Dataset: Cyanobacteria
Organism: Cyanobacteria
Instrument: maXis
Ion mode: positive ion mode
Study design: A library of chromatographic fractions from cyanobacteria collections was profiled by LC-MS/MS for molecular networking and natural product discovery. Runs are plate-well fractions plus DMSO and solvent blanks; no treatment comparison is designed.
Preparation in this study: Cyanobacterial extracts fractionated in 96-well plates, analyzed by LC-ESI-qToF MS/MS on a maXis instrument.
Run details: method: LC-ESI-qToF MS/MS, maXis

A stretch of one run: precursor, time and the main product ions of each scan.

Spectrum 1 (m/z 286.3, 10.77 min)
strong (>30%): 286.3
medium (5-30%): 232.6 284.3 284.3
weak (<5%): 80.0 80.8 101.1 104.3 111.1 113.1 118.3 148.9 159.0 204.9 217.1 244.8 258.0 266.2 268.3 286.4

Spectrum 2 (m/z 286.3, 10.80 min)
strong (>30%): 286.3
medium (5-30%): 57.6 119.7 181.0 192.9 235.3 243.9 255.2 284.3 284.3
weak (<5%): 121.2 221.1 263.3

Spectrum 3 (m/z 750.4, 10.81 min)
strong (>30%): 709.4 710.4 711.4
medium (5-30%): 54.9 159.0 176.0 214.1 226.9 239.0 249.9 273.1 295.9 300.8 375.2 383.9 430.9 447.9 501.9 542.8 582.9 653.3 706.5 712.4 713.4 746.8 747.8 747.9 748.6

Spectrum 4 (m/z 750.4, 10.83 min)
strong (>30%): 709.4 710.4 711.4
medium (5-30%): 161.0 222.2 227.0 242.9 294.9 310.9 390.9 420.9 442.3 450.5 472.9 494.6 522.6 603.6 612.5 653.3 687.6 693.4 712.4 713.4 719.9 746.8 747.9 750.3 750.5

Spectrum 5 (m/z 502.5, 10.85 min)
strong (>30%): 502.5
medium (5-30%): 184.9 227.0 253.9 320.9 388.8 499.3 500.5
weak (<5%): 159.4 185.9 200.9 209.1 228.0 252.9 260.9 296.9 301.2 321.9 363.2 371.2 396.9 431.9 460.2 479.2 500.3 500.6 502.4 502.9

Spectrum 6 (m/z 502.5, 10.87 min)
strong (>30%): 502.5
medium (5-30%): 159.0 184.9 227.0 228.0 500.5
weak (<5%): 95.1 150.1 151.1 185.9 197.2 204.2 320.9 322.9 330.2 362.9 366.9 379.6 379.9 388.9 457.4 466.3 466.6 499.3 499.4 499.5 502.3 502.4

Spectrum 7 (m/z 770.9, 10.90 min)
strong (>30%): 227.0 498.9 566.9
medium (5-30%): 66.1 91.0 119.6 140.4 159.0 161.0 227.0 228.0 229.0 288.2 291.2 292.2 294.3 294.9 357.0 358.9 362.9 363.9 430.9 510.8 601.9 634.9 702.9 730.4 757.5

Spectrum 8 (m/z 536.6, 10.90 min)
strong (>30%): 536.6 536.6
medium (5-30%): 163.2 184.9 200.9 226.9 230.0 252.9 254.3 284.3 285.3 298.9 318.8 353.4 399.9 428.9 438.5 469.3 481.3 495.2 495.3 520.6 533.0 533.3 533.4 534.3 534.6 536.7

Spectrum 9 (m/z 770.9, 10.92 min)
strong (>30%): 227.0 362.9 498.9 634.9
medium (5-30%): 50.3 106.9 134.9 159.0 160.0 227.9 244.9 288.9 294.9 295.0 301.2 306.9 361.0 362.9 388.9 430.9 432.8 474.1 499.9 545.5 566.9 580.0 636.9 702.9

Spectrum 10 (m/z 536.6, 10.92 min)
strong (>30%): 536.6
medium (5-30%): 128.9 159.0 227.0 229.2 268.3 270.3 284.3 284.3 285.3 285.3 333.9 336.8 336.9 367.2 400.8 430.5 430.9 432.9 441.2 447.3 453.8 492.6 520.6 533.3 533.8 534.3 534.4

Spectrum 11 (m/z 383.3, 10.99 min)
strong (>30%): 342.2
medium (5-30%): 231.1 261.1 315.2 316.2 343.2 344.2 345.2 383.3
weak (<5%): 259.1

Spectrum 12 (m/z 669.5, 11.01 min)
strong (>30%): 669.5
medium (5-30%): 226.9 362.9 430.9 498.9 668.0
weak (<5%): 53.6 159.0 173.2 214.2 244.2 246.8 294.9 311.3 312.0 468.8 499.9 506.6 531.2 534.3 558.3 566.9 573.8 635.9 666.5 667.0 669.6 669.6

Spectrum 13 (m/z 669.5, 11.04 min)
strong (>30%): 669.5
medium (5-30%): 227.0 362.9 430.9 667.0
weak (<5%): 135.0 151.1 159.0 214.7 228.0 294.9 329.2 364.9 431.9 462.8 498.9 499.9 537.0 551.8 624.8 634.9 658.5 667.4 667.5 669.1 669.3 669.6 669.7

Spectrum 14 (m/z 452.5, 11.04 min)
strong (>30%): 452.5
weak (<5%): 74.8 159.0 201.0 226.3 228.3 229.8 230.2 259.0 259.3 261.0 317.2 371.2 382.3 383.1 383.3 409.4 432.5 448.6 450.2 450.5 450.7

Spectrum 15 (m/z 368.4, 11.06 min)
strong (>30%): 282.3 326.3 368.4
medium (5-30%): 283.3 308.3 327.3 368.4
weak (<5%): 78.8 101.2 167.0 197.0 242.0 253.9 282.2 284.3 298.3 309.3 312.3 313.3 326.4 328.4 368.2 368.5

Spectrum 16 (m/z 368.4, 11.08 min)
strong (>30%): 282.3 326.3 368.4
medium (5-30%): 283.3 308.3 309.3 327.3 368.4
weak (<5%): 324.3

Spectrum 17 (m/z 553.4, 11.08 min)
strong (>30%): 497.3 498.3
medium (5-30%): 441.2 499.3 550.6 551.6 553.4
weak (<5%): 442.2

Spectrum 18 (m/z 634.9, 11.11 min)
strong (>30%): 159.0 227.0 362.9 430.9
medium (5-30%): 141.2 228.0 268.8 284.3 296.9 303.3 311.3 330.2 355.3 363.9 364.0 431.9 432.9 498.9 508.6 510.6 541.4 569.9 586.4 598.4 620.7 631.1 632.6 633.1

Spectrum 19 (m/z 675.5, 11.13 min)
strong (>30%): 675.4
medium (5-30%): 130.0 146.1 159.0 184.9 195.1 201.0 227.0 347.3 365.3 371.2 378.8 430.9 438.5 510.9 524.8 640.4 671.5
weak (<5%): 123.1 263.1 335.2 438.5 515.3 605.0 605.6 641.4 659.1 673.4

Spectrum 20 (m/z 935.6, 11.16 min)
strong (>30%): 227.0 503.2 935.6
medium (5-30%): 159.0 362.9 411.4 422.2 430.9 452.5 493.3 495.3 504.2 505.2 520.2 563.3 580.3 606.3 607.3 608.3 634.9 693.3 694.3 699.0 728.8 770.8 787.8 832.5 839.9

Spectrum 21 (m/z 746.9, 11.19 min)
strong (>30%): 709.4 710.4
medium (5-30%): 133.1 145.5 159.0 169.5 226.4 227.0 252.9 271.0 348.6 362.9 363.9 378.9 442.3 472.9 494.6 527.0 583.9 590.9 592.8 693.4 706.6 711.4 744.6 744.8 744.8 746.9

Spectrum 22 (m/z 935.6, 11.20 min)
strong (>30%): 227.0 503.2 693.3 935.5
medium (5-30%): 290.9 320.9 320.9 362.9 423.1 430.9 452.5 498.9 504.2 505.3 521.3 522.6 548.2 566.9 606.3 607.3 608.3 634.9 675.3 693.4 694.3 702.9 770.9 831.6

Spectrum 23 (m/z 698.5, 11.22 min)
strong (>30%): 227.0 430.9 698.5
medium (5-30%): 84.5 103.7 152.0 172.9 205.1 208.1 211.9 226.9 311.3 346.2 362.9 420.9 450.4 488.8 498.9 564.9 565.8 566.9 585.2 596.9 618.2 669.5 694.5 696.7 698.8

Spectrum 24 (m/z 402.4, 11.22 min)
strong (>30%): 402.4
medium (5-30%): 150.1
weak (<5%): 52.6 95.0 105.1 108.1 115.7 117.1 118.1 118.1 132.1 133.1 143.3 150.1 151.1 170.1 216.5 266.0 274.5 278.4 283.3 295.0 346.3 398.1 400.3 400.4 402.2 402.4

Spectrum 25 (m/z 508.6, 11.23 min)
strong (>30%): 508.6
medium (5-30%): 76.7 159.0 213.2 240.3 256.3 268.3 284.3 284.9 302.2 308.0 357.9 363.9 371.2 439.1 441.2 451.4 453.8 469.3 476.8 492.6 499.9 505.5 506.5 506.6 508.3 508.3 508.4

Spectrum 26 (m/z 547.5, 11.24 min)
strong (>30%): 547.5
medium (5-30%): 146.1 170.1 227.0 235.1 252.9 265.2 277.2 320.9 325.1 328.3 359.3 388.2 402.4 403.4 409.4 430.8 464.5 479.2 510.0 518.2 531.3 544.5 544.8 545.4 545.5 547.4 547.9

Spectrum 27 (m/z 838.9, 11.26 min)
strong (>30%): 159.0 227.0 362.9 430.9 566.9 702.9
medium (5-30%): 168.8 228.0 294.9 295.9 301.7 329.2 402.4 413.1 437.9 438.5 452.5 498.9 499.9 522.6 573.5 634.9 634.9 701.7 704.8 836.7 838.7 838.8

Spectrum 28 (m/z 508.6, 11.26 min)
strong (>30%): 508.6
medium (5-30%): 139.1 146.1 159.0 184.9 227.0 242.3 256.3 278.1 284.3 296.3 301.2 306.9 308.8 352.8 358.1 370.9 371.2 373.2 389.2 415.8 439.1 469.3 470.2 489.3 506.5 506.6 506.8

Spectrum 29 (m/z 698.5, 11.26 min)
strong (>30%): 227.0 362.9 430.9 698.5
medium (5-30%): 50.6 86.4 159.0 226.8 227.0 235.1 236.9 242.9 357.2 420.8 422.9 448.8 458.4 472.9 488.9 498.9 530.9 558.8 566.9 625.4 634.9 669.5 687.5 698.6

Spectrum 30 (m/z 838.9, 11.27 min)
strong (>30%): 227.0 566.9 702.9
medium (5-30%): 138.9 159.0 219.9 228.0 266.0 294.9 359.1 362.9 369.2 390.2 430.9 498.9 567.9 599.2 611.5 634.9 661.7 703.9 703.9 706.6 758.5 770.9 835.0 837.2 838.8

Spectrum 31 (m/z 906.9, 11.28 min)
strong (>30%): 227.0 903.6 904.6
medium (5-30%): 159.0 176.2 226.6 228.0 309.3 362.9 363.9 430.9 498.9 499.9 507.0 566.9 567.9 634.9 647.9 702.9 770.9 770.9 780.6 825.5 826.5 853.5 885.5 886.6 887.6

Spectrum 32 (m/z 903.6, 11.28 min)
strong (>30%): 227.0 362.9 770.8 903.6
medium (5-30%): 159.0 172.8 190.5 257.1 294.9 430.9 433.0 498.9 532.2 566.9 589.2 591.3 592.3 634.9 702.9 702.9 825.5 826.5 827.5 833.1 838.8 885.6 888.0 899.6

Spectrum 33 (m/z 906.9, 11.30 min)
strong (>30%): 227.0 634.9 904.6
medium (5-30%): 135.0 159.0 228.0 294.9 362.9 430.4 430.9 498.9 503.2 517.2 522.6 566.9 578.0 634.4 702.9 770.9 815.6 825.5 826.5 853.5 859.8 885.6 886.6 903.6 906.8

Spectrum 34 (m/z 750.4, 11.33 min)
strong (>30%): 709.4 710.4 711.4
medium (5-30%): 227.0 696.4 712.4 746.8
weak (<5%): 430.9 747.9 750.4

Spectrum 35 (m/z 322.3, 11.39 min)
strong (>30%): 322.5
medium (5-30%): 46.2 98.1 144.3 185.0 185.2 215.6 234.5 253.0 322.3

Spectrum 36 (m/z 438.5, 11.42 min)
strong (>30%): 438.7
medium (5-30%): 234.0 268.4 305.1 338.5 371.3 399.4 435.5
weak (<5%): 49.8 159.0 214.4 233.0 233.1 244.8 277.5 333.3 351.5 367.1 372.3 388.6 406.9 438.4

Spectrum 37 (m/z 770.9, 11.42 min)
strong (>30%): 227.1
medium (5-30%): 91.0 159.0 228.1 233.2 293.1 327.3 363.1 405.0 431.1 499.1 567.2 635.2 703.2
weak (<5%): 52.1 201.0 435.1 495.7 540.5 641.5 737.3 767.8 768.0

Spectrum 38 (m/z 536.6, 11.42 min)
strong (>30%): 536.9
medium (5-30%): 130.1 135.1 159.0 214.4 227.1 229.1 254.4 263.3 265.1 266.1 269.9 271.5 272.2 284.5 304.0 319.0 324.4 455.0 466.7 469.6 492.8 496.5 533.6 533.8 534.1 536.5 536.6

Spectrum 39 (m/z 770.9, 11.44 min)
strong (>30%): 227.1 431.1 499.1
medium (5-30%): 53.4 86.3 99.1 159.0 190.4 226.9 228.1 243.1 295.1 358.3 363.1 370.0 371.3 385.8 412.8 522.8 560.8 567.2 568.2 599.7 635.2 637.2 699.8 769.1 771.1

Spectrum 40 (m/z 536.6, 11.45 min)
strong (>30%): 536.9
medium (5-30%): 119.1 161.0 199.2 201.1 213.2 227.1 249.1 282.4 284.4 313.3 353.5 398.5 399.6 444.9 471.5 492.8 493.6 494.8 518.8 519.8 526.7 532.9 533.6 534.1 534.7 534.8 535.1

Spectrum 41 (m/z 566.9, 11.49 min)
strong (>30%): 159.0 227.1 363.1 431.1
medium (5-30%): 52.0 186.9 228.1 228.3 229.1 290.8 295.1 321.0 364.1 432.0 432.1 466.8 478.8 499.1 501.6 531.1 563.6 564.1 564.8 564.8 564.9 566.9
weak (<5%): 53.2 97.1

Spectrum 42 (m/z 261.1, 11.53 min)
strong (>30%): 261.3
medium (5-30%): 62.9 70.7 111.0 135.1 163.2 181.1 259.4
weak (<5%): 131.0 132.0 133.1 152.8 161.2 169.8 179.1 191.1 249.1 258.4 259.2 259.2 259.3 261.2 261.3

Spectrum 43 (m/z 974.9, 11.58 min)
strong (>30%): 159.0 227.1 363.1 431.1 567.2 703.2 771.2 839.2
medium (5-30%): 83.2 134.0 153.1 243.1 252.2 295.1 311.4 323.3 435.1 447.1 466.8 494.8 563.3 608.0 635.2 751.2 805.7 840.2 908.3 918.2

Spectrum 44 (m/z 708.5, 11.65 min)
strong (>30%): 495.3 551.3 663.5 664.5 708.5
medium (5-30%): 159.0 227.0 371.2 383.1 439.2 447.9 466.5 496.3 497.3 552.3 553.3 553.4 607.4 608.4 641.0 641.2 665.5 705.4
weak (<5%): 345.2 439.3 496.3 637.4 705.8

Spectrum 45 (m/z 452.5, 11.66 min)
strong (>30%): 452.5
medium (5-30%): 181.0 227.0 258.3 352.8 372.2 385.0 385.2 391.0 394.4 449.3 450.5
weak (<5%): 226.3 261.0 364.2 449.4 452.4

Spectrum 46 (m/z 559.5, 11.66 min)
strong (>30%): 559.4 559.5
medium (5-30%): 142.1 159.0 184.9 194.9 227.0 281.7 282.3 343.0 353.9 358.2 362.9 373.2 405.3 472.9 489.4 516.5 517.5 556.3 557.4 557.5 557.5 557.6 559.6
weak (<5%): 289.9

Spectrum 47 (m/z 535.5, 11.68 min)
strong (>30%): 535.5
medium (5-30%): 83.4 159.0 227.0 256.3 257.3 284.3 298.0 299.3 316.0 318.8 533.3 533.6
weak (<5%): 217.6 233.1 251.2 282.3 283.3 334.1 362.9 381.6 399.2 414.2 431.0 492.3 503.4 505.8 533.8

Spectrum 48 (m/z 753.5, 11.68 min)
strong (>30%): 685.4 686.4 709.4 710.4 711.4
medium (5-30%): 147.1 159.0 227.0 363.9 430.9 473.9 566.9 685.5 685.6 687.4 693.3 694.4 702.9 712.4 714.4 749.4 751.6 753.4
weak (<5%): 402.3 424.8 654.4 695.4 696.3

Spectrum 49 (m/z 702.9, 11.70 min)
strong (>30%): 159.0 227.0 362.9 430.9 495.3 551.3 699.5
medium (5-30%): 105.1 149.9 292.0 369.8 431.9 432.9 439.2 476.3 498.9 566.9 566.9 567.9 633.0 634.9 663.5 685.4 686.4 699.0 700.0 702.9 703.3

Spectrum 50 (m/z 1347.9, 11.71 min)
strong (>30%): 685.4 686.4
medium (5-30%): 227.0 362.9 687.4 1347.9
weak (<5%): 333.0 825.8 906.8 1145.7

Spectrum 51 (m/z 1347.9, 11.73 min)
strong (>30%): 685.4 686.4
medium (5-30%): 156.6 159.0 227.0 353.3 362.9 405.0 430.9 432.9 687.4 688.5 702.9 855.8 1016.5 1085.2 1325.7 1347.9
weak (<5%): 447.9 498.9 533.8 548.9 656.3 686.7 703.4 1261.1 1292.3 1344.8
